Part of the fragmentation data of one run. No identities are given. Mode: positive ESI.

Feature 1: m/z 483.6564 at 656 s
139.0897 (I=35)
165.0505 (I=17)
217.1220 (I=99)
218.1183 (I=17)
251.0872 (I=43)
277.1286 (I=33)
278.1120 (I=13)
284.0300 (I=19)
297.9603 (I=14)
307.0199 (I=30)
313.2712 (I=81)
335.0657 (I=11)
353.1214 (I=100)
354.0855 (I=16)
359.1054 (I=28)
371.1319 (I=80)
372.1568 (I=15)
439.2246 (I=47)

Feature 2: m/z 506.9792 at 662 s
170.9834 (I=5)
243.0358 (I=14)
299.1430 (I=67)
300.1711 (I=11)
349.1122 (I=96)
350.0709 (I=16)
351.1475 (I=9)
381.1645 (I=61)
382.1087 (I=8)
421.1700 (I=33)
460.2399 (I=6)
461.1296 (I=8)
472.1365 (I=5)
487.2501 (I=7)
488.2830 (I=12)
489.2108 (I=100)
490.2420 (I=37)
491.3145 (I=7)

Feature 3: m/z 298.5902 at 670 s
120.0528 (I=10)
133.0530 (I=16)
180.0959 (I=38)
181.0706 (I=16)
183.1595 (I=8)
186.2094 (I=8)
188.1780 (I=8)
194.9906 (I=13)
233.0624 (I=10)
255.1468 (I=12)
262.0237 (I=17)
268.2987 (I=33)
270.1773 (I=10)
272.1153 (I=9)
278.3341 (I=8)
279.1426 (I=45)
280.0074 (I=100)
282.3340 (I=9)

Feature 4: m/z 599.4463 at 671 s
177.1101 (I=6)
257.0891 (I=12)
301.1591 (I=12)
318.0848 (I=9)
415.1937 (I=19)
512.1777 (I=6)
514.7124 (I=7)
535.3126 (I=12)
537.2213 (I=6)
555.2171 (I=19)
556.2479 (I=9)
579.0972 (I=6)
579.3140 (I=6)
580.2400 (I=10)
581.3774 (I=18)
582.3762 (I=16)
583.3236 (I=100)
595.2860 (I=7)

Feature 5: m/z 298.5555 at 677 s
179.9744 (I=94)
180.8962 (I=25)
199.1784 (I=61)
245.2407 (I=37)
255.3025 (I=22)
256.8017 (I=8)
262.2710 (I=15)
269.1781 (I=62)
270.1672 (I=3)
280.0330 (I=100)

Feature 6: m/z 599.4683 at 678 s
213.0782 (I=26)
259.2422 (I=21)
331.3987 (I=23)
449.2328 (I=34)
467.2745 (I=34)
493.2023 (I=55)
504.1474 (I=20)
511.1711 (I=25)
519.0817 (I=22)
537.2540 (I=37)
538.1442 (I=26)
555.2587 (I=100)
563.2970 (I=21)
564.5095 (I=26)
579.4110 (I=26)
581.2397 (I=80)
582.4094 (I=44)
583.2556 (I=42)

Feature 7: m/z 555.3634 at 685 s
177.0121 (I=25)
317.1468 (I=20)
327.1404 (I=25)
371.1561 (I=89)
391.3280 (I=23)
449.1763 (I=21)
465.4196 (I=30)
493.1958 (I=34)
494.2911 (I=21)
510.2971 (I=42)
511.2087 (I=100)
518.1700 (I=29)
518.8267 (I=23)
536.0156 (I=25)
537.3374 (I=45)
538.0819 (I=31)
538.3929 (I=92)
539.3081 (I=76)

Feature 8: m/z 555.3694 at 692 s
276.2925 (I=24)
315.2481 (I=22)
371.1595 (I=100)
372.1495 (I=42)
449.2923 (I=33)
468.1915 (I=27)
471.0828 (I=22)
509.2673 (I=21)
510.3389 (I=27)
511.2801 (I=70)
517.2492 (I=26)
525.0327 (I=23)
535.2228 (I=29)
536.0188 (I=31)
537.3840 (I=40)
538.5350 (I=58)
539.0201 (I=35)
553.1140 (I=22)

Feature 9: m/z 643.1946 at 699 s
196.0828 (I=50)
197.0420 (I=40)
214.0867 (I=20)
303.0920 (I=21)
421.1155 (I=19)
459.2592 (I=85)
467.1617 (I=40)
555.1911 (I=29)
556.2433 (I=59)
577.0255 (I=24)
581.2607 (I=63)
596.9130 (I=22)
599.2084 (I=100)
613.2625 (I=24)
624.1122 (I=23)
625.1329 (I=26)
626.3365 (I=22)
641.1687 (I=19)

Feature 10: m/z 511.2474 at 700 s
198.0610 (I=16)
283.0498 (I=26)
327.1400 (I=100)
327.2912 (I=11)
328.1263 (I=20)
371.0735 (I=12)
373.0703 (I=21)
377.2743 (I=25)
378.3008 (I=17)
385.0614 (I=24)
397.0552 (I=10)
441.1880 (I=60)
442.2167 (I=29)
453.1192 (I=43)
454.0741 (I=10)
467.2434 (I=12)
493.1474 (I=21)
495.2344 (I=11)

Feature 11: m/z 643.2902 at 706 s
197.1269 (I=20)
287.0393 (I=21)
428.2487 (I=31)
459.2592 (I=34)
467.2555 (I=23)
528.2355 (I=20)
537.1894 (I=33)
555.2093 (I=38)
556.2622 (I=100)
582.1923 (I=28)
599.3035 (I=63)
623.0156 (I=26)
623.2492 (I=20)
624.3151 (I=48)
624.5421 (I=32)
625.1681 (I=42)
629.7113 (I=23)
641.2189 (I=40)

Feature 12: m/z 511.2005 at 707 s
283.1290 (I=27)
327.1158 (I=100)
328.1254 (I=21)
371.1518 (I=32)
373.0849 (I=27)
377.2927 (I=69)
378.3083 (I=18)
385.1258 (I=38)
440.7039 (I=16)
441.2272 (I=91)
442.1718 (I=28)
443.0984 (I=15)
453.1991 (I=78)
463.0757 (I=20)
467.1808 (I=33)
492.1798 (I=32)
493.1514 (I=51)
495.2675 (I=38)

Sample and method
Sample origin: Fungi
Instrument: amaZon X
Preparation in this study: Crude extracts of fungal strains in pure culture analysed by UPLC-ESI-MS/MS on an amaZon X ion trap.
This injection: material: crude extract of pure fungal culture; setting: root endosphere isolate; method: UPLC-ESI-MS/MS, amaZon X
Dataset: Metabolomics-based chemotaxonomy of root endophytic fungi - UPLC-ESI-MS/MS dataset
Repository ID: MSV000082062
